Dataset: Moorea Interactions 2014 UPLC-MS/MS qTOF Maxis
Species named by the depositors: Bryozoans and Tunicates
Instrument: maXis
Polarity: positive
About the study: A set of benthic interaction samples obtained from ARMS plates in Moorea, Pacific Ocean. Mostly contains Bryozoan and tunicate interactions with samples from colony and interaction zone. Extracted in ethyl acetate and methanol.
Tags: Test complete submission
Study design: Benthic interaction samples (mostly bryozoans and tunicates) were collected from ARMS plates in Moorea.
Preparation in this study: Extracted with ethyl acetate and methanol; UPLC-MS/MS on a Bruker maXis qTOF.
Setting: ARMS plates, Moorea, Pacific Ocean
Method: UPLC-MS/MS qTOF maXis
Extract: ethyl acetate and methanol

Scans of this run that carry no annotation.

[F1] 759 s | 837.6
**s (above 33% of base peak)** 226.6	362.4	430.3
**m (8-33%)** 82.8	100.0	106.0	122.9	134.6	145.4	174.8	183.8	184.9	222.8	234.8	242.6	263.8	294.5	300.8	301.7	331.6	363.4	380.7	431.4	456.6	470.4	478.6	479.6	498.2	542.1	548.6	566.1	641.4	765.3	774.4	834.4	834.5

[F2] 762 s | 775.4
**s (above 33% of base peak)** 226.6	771.5	772.5	773.5	775.4
**m (8-33%)** 129.9	183.8	215.3	250.8	284.5	288.8	294.5	334.7	337.7	362.4	363.4	364.4	366.4	368.3	394.6	421.6	430.3	519.6	533.6	560.6	580.5	636.6	643.6	708.6	757.3	768.0	770.5	772.6	773.4	773.6	775.6

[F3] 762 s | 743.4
**s (above 33% of base peak)** 102.9	108.9	120.8	124.6	124.9	128.8	130.9	156.3	163.8	172.9	226.6	226.6	243.3	265.6	348.5	363.7	364.8	366.8	369.7	376.6	385.7	399.6	416.6	430.3	474.3	491.7	530.1	590.6	627.7	676.6	699.5	700.4	739.6	741.6	743.4	743.5

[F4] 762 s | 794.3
**s (above 33% of base peak)** 158.7	226.6
**m (8-33%)** 116.9	117.7	122.9	159.7	183.8	218.9	226.7	228.6	246.8	262.8	278.7	288.7	292.7	324.6	328.7	338.0	433.6	488.6	489.7	595.7	653.6	660.5	661.5	670.8	724.4	741.9	750.6	751.5	790.4	791.4	792.4	794.4	794.4	794.6

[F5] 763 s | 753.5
**s (above 33% of base peak)** 252.7	270.7
**m (8-33%)** 78.9	114.0	160.8	162.9	180.8	183.8	206.8	208.8	226.6	252.4	252.8	253.7	296.5	311.5	364.8	379.7	396.6	494.6	610.6	617.6	624.7	684.4	685.5	695.6	708.3	748.5	749.4	749.5	751.6	753.6
**w (below 8%)** 129.3	132.9	266.8	316.8

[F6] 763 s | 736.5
**s (above 33% of base peak)** 252.7	666.5
**m (8-33%)** 72.4	90.1	144.9	151.8	157.9	158.7	180.8	208.8	210.8	212.8	224.7	226.6	228.6	234.7	235.7	253.7	258.6	270.7	297.9	317.7	326.7	327.4	396.7	435.2	437.5	574.7	667.5	668.6	700.4	732.5	734.6	736.5	736.5	736.6

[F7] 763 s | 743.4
**s (above 33% of base peak)** 226.6	740.4	743.4
**m (8-33%)** 254.7	262.8	270.6	309.2	362.4	363.7	365.8	370.7	372.7	395.3	405.6	431.3	503.5	542.1	591.6	602.6	605.3	622.6	670.4	676.4	676.6	678.6	693.5	701.4	738.6	739.4	739.5	739.6	740.5	740.6	741.5	741.6	743.5

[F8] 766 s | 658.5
**s (above 33% of base peak)** 590.6	591.6	655.6	656.5
**m (8-33%)** 114.9	116.9	120.9	188.9	220.8	299.8	318.8	319.8	362.6	363.8	402.7	404.7	412.3	442.7	447.7	500.7	541.5	544.7	587.7	589.0	592.6	653.2	654.6	655.4	655.7	655.9	656.4	656.5	656.6	656.6	658.5	658.6

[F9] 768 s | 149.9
**s (above 33% of base peak)** 56.5	62.9	64.0	93.0	105.9	106.9	118.9	119.9	120.1	120.9	131.9	132.9	133.9	134.9	135.9	149.9
**w (below 8%)** 139.8

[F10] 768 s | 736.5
**s (above 33% of base peak)** 226.6	252.7
**m (8-33%)** 52.1	84.8	123.8	148.8	163.8	180.8	190.8	208.8	213.3	216.6	234.7	235.7	237.9	253.7	328.8	358.7	362.4	363.7	394.7	412.7	420.6	430.3	431.3	437.5	560.6	663.1	667.6	694.5	731.4	732.4	732.5	732.5	734.4	736.4

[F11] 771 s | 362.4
**s (above 33% of base peak)** 158.7
**m (8-33%)** 51.1	74.6	77.6	90.6	90.8	104.1	106.4	111.3	126.9	161.8	163.9	169.0	180.7	192.8	198.7	219.5	226.6	239.5	274.8	304.7	334.6	344.7	360.7	360.7	360.7	362.6	362.7
**w (below 8%)** 270.4	301.8	304.7

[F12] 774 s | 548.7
**s (above 33% of base peak)** 87.5	106.9	139.8	208.6	222.8	223.9	242.6	260.6	321.7	370.6	386.7	431.6	446.7	452.5	482.7	486.6	512.3	546.6	546.7	548.5	548.7
**m (8-33%)** 302.9	328.8	334.6	376.8	381.2	383.2	414.8	488.7	501.6	544.5	545.7	546.0	546.5	548.5	548.6

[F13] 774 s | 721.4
**s (above 33% of base peak)** 226.6	358.7	359.7	362.4	363.7	684.4
**m (8-33%)** 58.7	108.9	123.0	133.9	158.7	210.9	229.8	232.8	242.6	243.8	286.5	294.5	313.5	314.5	327.8	330.8	332.8	340.4	351.8	356.7	380.4	384.7	533.5	552.4	582.7	590.5	603.6	625.5	628.6	643.3

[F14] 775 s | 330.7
**s (above 33% of base peak)** 330.7
**m (8-33%)** 103.4	118.8	162.8	213.9	228.8	244.8	272.8	284.7	288.7	328.7

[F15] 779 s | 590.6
**s (above 33% of base peak)** 226.6	312.8	557.5	590.5	590.6
**m (8-33%)** 122.9	152.8	182.8	192.8	204.8	252.5	262.7	304.7	314.7	318.5	320.6	335.8	364.6	365.9	366.7	386.6	406.8	434.2	458.6	474.2	518.6	524.5	526.7	527.7	559.5	576.7	586.7	587.7	588.5	588.6	590.3

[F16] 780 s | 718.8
**s (above 33% of base peak)** 106.9	131.0	158.7	226.6	242.6	243.6	324.8	338.8	358.7	391.7	574.7
**m (8-33%)** 129.9	156.9	160.3	163.9	194.8	195.8	214.9	223.7	226.5	228.6	233.9	244.6	265.9	278.9	307.8	311.5	321.6	339.8	356.8	363.7	377.7	380.4	437.6	444.7	652.4

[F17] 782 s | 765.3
**s (above 33% of base peak)** 226.6	362.4	765.4
**m (8-33%)** 57.4	104.9	105.9	146.8	159.7	161.9	163.8	182.7	183.8	185.8	194.8	213.8	236.8	290.2	294.5	310.8	311.5	354.4	356.4	430.3	452.5	493.4	566.0	627.9	638.5	700.4	708.3	722.5	728.7	760.4	760.4	762.1	762.4

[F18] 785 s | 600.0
**s (above 33% of base peak)** 226.6	362.4	430.3
**m (8-33%)** 101.1	135.6	158.7	206.4	216.6	227.6	228.6	242.6	251.4	276.5	294.5	315.8	430.6	431.3	498.2	515.3	557.7	566.1	596.7
**w (below 8%)** 158.0	159.7	206.2	229.6	310.8	311.8	364.6	487.4	500.2	502.1	521.1	539.7	598.0	598.4

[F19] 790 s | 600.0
**s (above 33% of base peak)** 158.7	226.6	362.4	362.4	390.7	399.7	430.3	430.3	593.5	596.7
**m (8-33%)** 102.4	156.9	178.3	228.6	248.0	278.4	288.5	306.4	319.8	341.8	398.5	422.3	464.3	466.5	485.2	495.5	502.1	505.6	511.0	525.1	533.6	559.9	595.7	596.4	597.7	598.4

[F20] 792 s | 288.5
**s (above 33% of base peak)** 120.1	134.7	134.7	158.8	174.6	192.6	196.7	211.6	212.7	216.6	218.6	230.1	233.6	252.7
**m (8-33%)** 136.7	188.6	218.8	220.6	221.6	237.6	243.0	272.5
**w (below 8%)** 215.2	242.9

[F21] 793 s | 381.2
**s (above 33% of base peak)** 77.3	120.9	122.9	126.9	132.2	186.6	192.7	197.7	203.6	219.7	222.6	232.6	236.9	250.6	254.6	268.5	269.2	272.1	299.4	303.5	304.7	316.7	320.9	328.7	338.6	339.8	340.4	340.7	341.7	358.5	360.2	372.7
**m (8-33%)** 170.9	334.4	335.4	343.3

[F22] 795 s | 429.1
**s (above 33% of base peak)** 104.9	130.8	134.7	155.7	170.3	186.7	214.6	215.7	226.6	231.4	260.2	269.7	276.2	294.9	300.6	303.7	317.1	324.0	334.4	340.7	344.4	345.1	352.9	366.7	371.2	382.6	387.1	387.3	388.7	389.7	397.2	400.2	403.6	404.3	425.6	427.1

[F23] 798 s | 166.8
**s (above 33% of base peak)** 53.3	97.9	107.9	116.8	120.9	140.7	148.8	160.7	160.7
**m (8-33%)** 78.8	84.7	134.7	152.8	156.7

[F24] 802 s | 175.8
**s (above 33% of base peak)** 78.7	101.9	104.8	106.8	108.9	116.8	116.8	133.9	134.7	136.7	138.8	150.8	156.7	159.9	172.7
**m (8-33%)** 158.9

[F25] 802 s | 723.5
**s (above 33% of base peak)** 99.0	152.9	168.9	183.8	234.8	279.8	358.7	398.2	474.1	543.0	582.7	583.6	624.8
**m (8-33%)** 200.9	203.4	220.6	237.4	266.8	329.5	394.7	420.5	431.7	454.7	492.5	560.0	568.0	577.0	582.7	583.0	601.9	609.9	611.9	631.8	680.5	719.5
**w (below 8%)** 331.3

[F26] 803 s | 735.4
**s (above 33% of base peak)** 358.7
**m (8-33%)** 109.4	109.9	111.0	132.9	134.9	137.9	143.4	162.9	171.7	183.8	226.3	232.8	250.9	252.7	274.9	292.9	292.9	327.8	338.8	358.7	359.7	360.7	364.6	377.7	378.7	428.6	440.6	568.0	576.7	593.9	594.6	595.6	609.0	619.8	621.9

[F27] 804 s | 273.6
**s (above 33% of base peak)** 68.5	139.3	168.7	216.6	234.6	250.6	270.5
**m (8-33%)** 56.5	128.1	134.7	137.9	173.7	210.6	222.8	226.6	231.3	232.6	239.6	242.1	246.6	252.6	254.2	254.8	255.9	268.2	273.8	273.9

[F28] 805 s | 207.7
**s (above 33% of base peak)** 104.8	121.8	124.8	125.8	138.8	140.8	142.7	150.7	156.7	160.7	166.7	168.7	169.8	174.7	184.7	186.7
**m (8-33%)** 49.6	53.9	128.0

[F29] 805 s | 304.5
**s (above 33% of base peak)** 155.9	164.3	192.7	199.1	213.6	215.6	218.8	224.6	225.6	226.6	231.5	234.9	245.5	263.5	270.5	279.0	302.7
**m (8-33%)** 199.2	218.6	226.7	237.5	261.1	281.5	300.5	304.7

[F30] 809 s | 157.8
**s (above 33% of base peak)** 79.2	106.8	124.8	133.8	134.7	135.3	142.8
**m (8-33%)** 88.9	106.8	116.8	118.8	120.7	130.3	132.8	132.9	133.9	138.8	154.7

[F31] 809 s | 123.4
**s (above 33% of base peak)** 80.1	97.8	108.9	120.9
**m (8-33%)** 106.0	106.9

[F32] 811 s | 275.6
**s (above 33% of base peak)** 198.6	234.6	236.6
**m (8-33%)** 50.5	130.8	137.8	138.9	143.2	158.7	160.0	162.7	168.7	170.7	186.1	194.6	199.6	200.6	201.6	204.8	216.6	235.2	243.6	255.9
**w (below 8%)** 160.1	166.1	200.9

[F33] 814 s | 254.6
**s (above 33% of base peak)** 234.6
**m (8-33%)** 53.0	76.5	78.4	120.4	128.9	152.7	188.8	190.1	199.1	199.6	201.6	202.6	203.6	204.7	213.6	216.6	221.6	230.6	242.5
**w (below 8%)** 90.0	209.1

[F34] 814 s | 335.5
**s (above 33% of base peak)** 96.6	156.3	206.6	206.6	216.6	219.0	236.5	242.6	254.5	258.5	276.5	294.5	295.5	296.4	296.5	312.4	312.5
**m (8-33%)** 128.9	176.0	194.8	223.8	224.9

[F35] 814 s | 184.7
**s (above 33% of base peak)** 47.9	48.7	52.9	97.8	97.9	107.9	116.8	118.8	127.3	129.7	133.7	133.8	134.8	138.8	142.8	143.4	148.7	169.8	174.7
**m (8-33%)** 164.8

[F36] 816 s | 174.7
**s (above 33% of base peak)** 89.6	106.8	124.8	127.6	138.7	156.7	174.7
**m (8-33%)** 90.8	112.4	116.8	116.9	117.8	123.8	124.1	126.8	134.7	134.8	136.8	152.7	175.0

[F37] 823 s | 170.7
**s (above 33% of base peak)** 47.2	88.8	88.9	90.8	90.8	104.9	110.8	115.4	116.8	123.8	129.8	130.8	131.6	131.7	139.7	149.8	157.8	163.7	170.7
**m (8-33%)** 110.9

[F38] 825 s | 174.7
**s (above 33% of base peak)** 138.7	156.7	157.7	174.7
**m (8-33%)** 54.1	57.6	59.9	99.1	120.8	122.8	134.7	140.8	143.8	158.7	162.2
**w (below 8%)** 100.0

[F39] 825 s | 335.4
**s (above 33% of base peak)** 134.8	180.7	194.6	200.6	205.1	219.1	220.6	231.6	239.0	256.0	258.5	260.5	270.0	273.5	276.5	294.5	296.5	308.5	308.9	309.4	311.2	312.5	312.5	313.5
**m (8-33%)** 256.3	281.0

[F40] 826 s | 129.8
**s (above 33% of base peak)** 50.4	116.8	118.8
**m (8-33%)** 59.6
